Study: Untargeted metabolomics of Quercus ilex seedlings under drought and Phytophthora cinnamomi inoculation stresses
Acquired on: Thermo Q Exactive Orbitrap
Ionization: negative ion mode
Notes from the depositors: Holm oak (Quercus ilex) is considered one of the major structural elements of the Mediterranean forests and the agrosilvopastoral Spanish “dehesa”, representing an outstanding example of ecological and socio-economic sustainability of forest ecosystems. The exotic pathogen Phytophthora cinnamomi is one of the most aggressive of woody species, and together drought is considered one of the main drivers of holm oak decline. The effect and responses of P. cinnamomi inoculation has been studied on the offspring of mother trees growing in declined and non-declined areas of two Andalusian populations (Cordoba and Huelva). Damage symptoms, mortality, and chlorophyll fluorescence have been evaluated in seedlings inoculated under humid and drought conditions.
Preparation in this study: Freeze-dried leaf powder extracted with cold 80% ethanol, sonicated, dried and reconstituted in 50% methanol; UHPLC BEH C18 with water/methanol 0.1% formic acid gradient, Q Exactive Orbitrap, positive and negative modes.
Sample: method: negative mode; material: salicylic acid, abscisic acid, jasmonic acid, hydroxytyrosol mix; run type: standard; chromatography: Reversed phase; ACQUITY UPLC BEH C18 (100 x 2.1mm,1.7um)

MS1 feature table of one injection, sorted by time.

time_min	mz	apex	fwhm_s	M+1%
10.32	222.9154	1.1e5	14	-
10.32	444.8923	1.1e5	24	-
10.32	432.9256	1.1e5	8	-
10.34	532.8658	2.1e5	96	-
10.34	113.0118	1.9e5	16	-
10.35	99.9257	1.1e6	111	-
10.35	113.5572	7.0e5	5	-
10.35	112.9943	3.2e5	31	-
10.35	504.8642	1.9e5	51	-
10.35	265.9505	1.6e5	122	-
10.35	198.9362	1.2e5	22	-
10.35	96.9723	1.1e5	5	-
10.35	219.9513	1.1e5	15	-
10.36	241.5736	1.9e5	40	-
10.38	112.8190	3.1e5	12	-
10.38	113.1534	2.0e5	18	-
10.38	514.8416	1.4e5	106	-
10.38	668.8166	1.3e5	11	-
10.38	233.9476	1.3e5	21	-
10.38	180.9646	1.0e5	9	-
10.39	112.4189	7.5e5	32	-
10.39	323.1683	5.4e5	25	19
10.39	275.0384	1.4e5	39	-
10.39	888.7928	1.1e5	20	-
10.39	112.9628	9.1e4	12	-
10.40	113.5563	7.6e5	20	-
10.40	112.9967	2.4e5	21	-
10.40	334.8696	1.3e5	6	-
10.40	708.8258	1.1e5	12	-
10.40	402.8569	9.6e4	8	-
10.40	115.9961	8.1e4	6	-
10.40	327.0309	8.1e4	11	-
10.42	112.9454	3.4e5	11	-
10.42	113.0144	1.3e5	13	-
10.42	391.9045	1.2e5	26	-
10.42	278.9374	1.2e5	8	-
10.42	227.9817	1.1e5	16	-
10.42	314.8736	1.1e5	8	-
10.43	238.9315	5.8e5	222	-
10.43	241.0720	5.5e5	37	-
10.43	308.9157	2.2e5	149	-
10.43	439.8881	1.1e5	14	-
10.45	132.9233	6.4e5	298	-
10.45	83.9307	1.7e5	168	-
10.45	187.0976	1.2e5	11	-
10.45	725.8748	1.2e5	24	-
10.46	91.4604	2.3e5	16	-
10.46	199.9315	1.3e5	20	-
10.46	510.8602	1.2e5	12	-
10.46	516.8971	1.1e5	3	-
10.46	459.2760	8.7e4	22	-
10.47	113.5708	1.8e5	41	-
10.47	128.0353	1.5e5	58	-
10.47	672.7990	1.3e5	16	-
10.47	96.9714	1.2e5	7	-
10.47	172.9412	8.8e4	4	-
10.49	248.9775	1.3e5	10	-
10.49	526.8249	1.2e5	10	-
10.49	256.9305	1.2e5	32	-
10.49	149.0452	1.2e5	17	-
10.49	96.9726	1.1e5	7	-
10.49	111.0090	9.9e4	18	-
10.50	240.9286	2.5e5	104	-
10.50	215.9935	1.3e5	18	-
10.50	133.9234	1.1e5	17	-
10.50	684.8598	8.3e4	7	-
10.51	448.8596	1.2e5	18	-
10.51	148.0613	9.3e4	13	-
10.51	512.8794	9.1e4	4	-
10.53	113.5552	6.8e5	6	-
10.53	374.9060	4.6e5	193	-
10.53	277.1839	3.6e5	7	-
10.53	279.1635	2.9e5	4	-
10.53	368.9186	1.7e5	35	-
10.53	128.9595	1.4e5	20	-
10.53	472.8302	1.0e5	23	-
10.53	445.2600	9.8e4	11	-
10.54	113.5578	4.0e5	16	-
10.54	504.8818	1.0e5	28	-
10.54	180.9646	1.0e5	9	-
10.55	325.1680	2.3e5	11	-
10.55	112.4045	1.7e5	53	-
10.55	869.0825	1.3e5	16	-
10.55	469.9128	1.1e5	20	-
10.55	193.0714	9.3e4	7	-
10.57	394.1746	1.2e6	17	-
10.57	91.4610	1.3e5	7	-
10.57	696.8602	1.3e5	12	-
10.57	327.9817	1.2e5	10	-
10.57	328.1921	1.1e5	15	-
10.57	387.1139	1.1e5	7	-
10.57	672.8581	8.1e4	7	-
10.58	377.1612	1.0e6	4	-
10.58	513.1309	2.9e5	16	-
10.58	395.1664	2.3e5	17	-
10.58	581.1183	2.2e5	14	-
10.58	211.9179	8.8e4	10	-
10.60	455.1420	4.2e5	18	-
10.60	402.8944	2.3e5	118	-
10.60	100.9372	2.1e5	10	-
